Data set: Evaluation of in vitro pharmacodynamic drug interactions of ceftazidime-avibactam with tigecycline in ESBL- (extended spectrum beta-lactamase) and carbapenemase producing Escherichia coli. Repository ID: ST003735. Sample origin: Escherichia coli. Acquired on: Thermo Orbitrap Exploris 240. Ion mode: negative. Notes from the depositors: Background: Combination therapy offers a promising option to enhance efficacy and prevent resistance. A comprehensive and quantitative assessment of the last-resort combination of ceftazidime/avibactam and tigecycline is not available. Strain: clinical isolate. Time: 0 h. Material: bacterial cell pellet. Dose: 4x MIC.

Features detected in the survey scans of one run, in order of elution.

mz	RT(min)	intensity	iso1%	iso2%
323.1691	1.44	1.1e5	-	-
648.4612	1.44	8.6e4	-	-
307.1590	1.44	8.3e4	-	-
228.0894	1.45	1.7e5	-	-
87.0089	1.45	1.6e5	-	-
224.0944	1.45	1.4e5	-	-
191.0941	1.45	1.3e5	-	-
176.0580	1.45	1.1e5	-	-
431.2115	1.45	1.1e5	-	-
150.0311	1.45	1.1e5	-	-
98.0361	1.45	9.6e4	-	-
218.1051	1.45	9.5e4	-	-
201.0784	1.45	8.3e4	-	-
205.0734	1.46	4.3e5	-	-
212.0945	1.46	3.0e5	-	-
329.1530	1.46	3.0e5	-	-
190.0737	1.46	2.4e5	-	-
188.0581	1.46	1.7e5	-	-
216.0893	1.46	1.7e5	-	-
204.0893	1.46	1.7e5	-	-
277.1845	1.46	1.6e5	-	-
183.1393	1.46	1.2e5	-	-
213.0897	1.47	8.7e5	-	-
198.0788	1.47	5.3e5	-	-
184.0631	1.47	4.8e5	-	-
211.0740	1.47	2.8e5	-	-
174.0788	1.47	2.5e5	-	-
106.0560	1.47	2.1e5	-	-
227.1053	1.47	2.0e5	-	-
199.0741	1.47	2.0e5	-	-
161.0472	1.47	1.9e5	-	-
187.0740	1.47	1.8e5	-	-
241.0846	1.47	1.7e5	-	-
255.1003	1.47	1.6e5	-	-
251.1053	1.47	1.5e5	-	-
114.9345	1.47	1.3e5	-	-
160.0519	1.47	1.3e5	-	-
276.1006	1.47	1.1e5	-	-
158.0726	1.47	1.0e5	-	-
215.0690	1.47	9.2e4	-	-
129.0923	1.48	2.3e6	9	-
92.0255	1.48	1.9e6	-	-
131.0365	1.48	1.8e6	-	-
90.0099	1.48	1.6e6	-	-
66.0098	1.48	1.6e6	-	-
99.0201	1.48	1.2e6	-	-
67.0303	1.48	1.0e6	-	-
69.0095	1.48	1.0e6	-	-
108.0205	1.48	1.0e6	-	-
65.9986	1.48	8.8e5	-	-
122.0362	1.48	6.5e5	-	-
104.0256	1.48	5.4e5	-	-
79.0303	1.48	5.2e5	-	-
269.2125	1.48	4.2e5	-	-
116.0256	1.48	4.2e5	-	-
66.0180	1.48	4.1e5	-	-
120.0205	1.48	3.8e5	-	-
191.1081	1.48	3.5e5	-	-
117.0208	1.48	3.2e5	-	-
158.0474	1.48	3.0e5	-	-
119.0365	1.48	2.7e5	-	-
147.0315	1.48	2.5e5	-	-
64.0068	1.48	2.5e5	-	-
311.1867	1.48	2.5e5	-	-
137.0358	1.48	2.4e5	-	-
93.0095	1.48	2.4e5	-	-
143.0365	1.48	2.3e5	-	-
106.0436	1.48	2.3e5	-	-
189.0785	1.48	2.2e5	-	-
97.0045	1.48	2.2e5	-	-
89.0146	1.48	2.0e5	-	-
75.0089	1.48	1.8e5	-	-
146.0362	1.48	1.7e5	-	-
74.0249	1.48	1.7e5	-	-
94.0048	1.48	1.6e5	-	-
135.0314	1.48	1.5e5	-	-
121.0292	1.48	1.5e5	-	-
65.0217	1.48	1.3e5	-	-
135.0202	1.48	1.2e5	-	-
185.0583	1.48	8.9e4	-	-
60.0174	1.49	2.4e6	-	-
155.1080	1.49	2.8e5	-	-
310.1743	1.49	2.8e5	-	-
199.1343	1.49	2.1e5	-	-
241.1812	1.49	2.0e5	-	-
136.9914	1.49	1.5e5	-	-
281.1761	1.49	1.4e5	-	-
85.0044	1.49	1.3e5	-	-
277.1447	1.49	1.3e5	-	-
229.1811	1.49	1.3e5	-	-
341.2702	1.49	8.9e4	-	-
84.0206	1.49	8.4e4	-	-
243.1968	1.50	3.0e5	-	-
266.1162	1.50	2.0e5	-	-
713.9962	1.50	1.6e5	-	-
309.1534	1.50	1.2e5	-	-
254.1162	1.50	1.1e5	-	-
275.0115	1.50	1.1e5	-	-
295.1375	1.50	1.1e5	-	-
142.0413	1.50	1.1e5	-	-
101.0610	1.51	1.6e6	-	-
249.1135	1.51	1.5e6	21	-
172.0632	1.51	9.9e5	-	-
171.0680	1.51	9.2e5	-	-
252.1006	1.51	4.5e5	-	-
175.0628	1.51	3.7e5	-	-
237.0897	1.51	2.9e5	-	-
173.0471	1.51	2.8e5	-	-
202.0737	1.51	2.6e5	-	-
187.0628	1.51	2.5e5	-	-
201.0897	1.51	2.4e5	-	-
239.1054	1.51	2.0e5	-	-
238.0849	1.51	1.9e5	-	-
279.1115	1.51	1.5e5	-	-
305.1272	1.51	1.3e5	-	-
241.1448	1.52	3.3e5	-	-
96.9698	1.52	1.1e5	-	-
179.8727	1.52	9.0e4	-	-
168.1032	1.52	8.9e4	-	-
61.0182	1.53	2.1e6	-	-
761.5335	1.53	6.0e5	55	-
236.0966	1.53	5.0e5	-	-
705.4712	1.53	4.2e5	49	-
239.1291	1.53	3.6e5	-	-
689.4416	1.53	2.0e5	47	-
295.1552	1.53	1.7e5	-	-
195.1393	1.53	1.5e5	-	-
801.5650	1.53	1.2e5	-	-
787.5486	1.53	9.6e4	-	-
61.9819	1.53	8.6e4	-	-
79.9439	1.54	2.0e6	-	-
83.0585	1.54	1.4e6	-	-
82.8345	1.54	8.3e5	-	-
255.1241	1.54	8.3e5	-	-
759.5177	1.54	7.9e5	37	-
771.5179	1.54	7.1e5	55	-
80.0554	1.54	6.0e5	-	-
79.6146	1.54	4.9e5	-	-
83.1699	1.54	4.2e5	-	-
85.9492	1.54	3.5e5	-	-
79.9431	1.54	3.1e5	-	-
82.9460	1.54	2.8e5	-	-
155.0366	1.54	2.4e5	-	-
688.5298	1.54	2.2e5	-	-
141.0924	1.54	1.9e5	-	-
86.0606	1.54	1.8e5	-	-
200.0580	1.54	1.7e5	-	-
243.1003	1.54	1.6e5	-	-
76.8292	1.54	1.3e5	-	-
341.1798	1.54	1.2e5	-	-
719.2215	1.54	1.2e5	-	-
673.4809	1.54	1.2e5	-	-
174.0675	1.54	1.1e5	-	-
80.1669	1.54	8.7e4	-	-
186.8814	1.54	8.6e4	-	-
313.2390	1.54	8.0e4	-	-
665.4401	1.55	1.6e6	37	14
789.5286	1.55	1.3e6	43	-
761.4975	1.55	1.0e6	57	-
200.9997	1.55	8.5e5	-	-
845.6577	1.55	8.5e5	49	17
743.4871	1.55	7.3e5	38	-
731.4864	1.55	5.8e5	43	-
663.4248	1.55	5.4e5	38	-
707.4877	1.55	3.7e5	42	-
671.4656	1.55	2.9e5	-	-
273.1347	1.55	2.7e5	-	-
205.1601	1.55	2.3e5	-	-
79.7199	1.55	2.2e5	-	-
279.1604	1.55	2.1e5	-	-
299.1615	1.55	2.0e5	-	-
715.4562	1.55	2.0e5	-	-
72.9932	1.55	1.8e5	-	-
82.5053	1.55	1.7e5	-	-
327.1639	1.55	1.6e5	-	-
719.7473	1.55	1.5e5	-	-
203.9397	1.55	1.5e5	-	-
247.1376	1.55	1.4e5	-	-
77.0532	1.55	1.4e5	-	-
182.9888	1.55	1.2e5	-	-
759.4826	1.55	1.1e5	-	-
239.9704	1.55	1.0e5	-	-
80.1678	1.55	9.5e4	-	-
763.5131	1.56	2.2e6	39	9
269.1397	1.56	1.7e6	13	-
735.4817	1.56	1.3e6	56	-
728.5235	1.56	8.8e5	44	-
79.3906	1.56	6.7e5	-	-
730.5401	1.56	4.8e5	44	-
740.5237	1.56	3.8e5	57	-
645.4502	1.56	2.8e5	-	-
285.1346	1.56	2.7e5	-	-
738.5069	1.56	2.2e5	-	-
79.5021	1.56	2.1e5	-	-
79.7261	1.56	2.0e5	-	-
707.4512	1.56	1.7e5	-	-
710.4759	1.56	1.7e5	56	-
688.7337	1.56	1.2e5	-	-
112.9858	1.58	2.3e6	-	-
107.0365	1.58	2.2e6	-	-
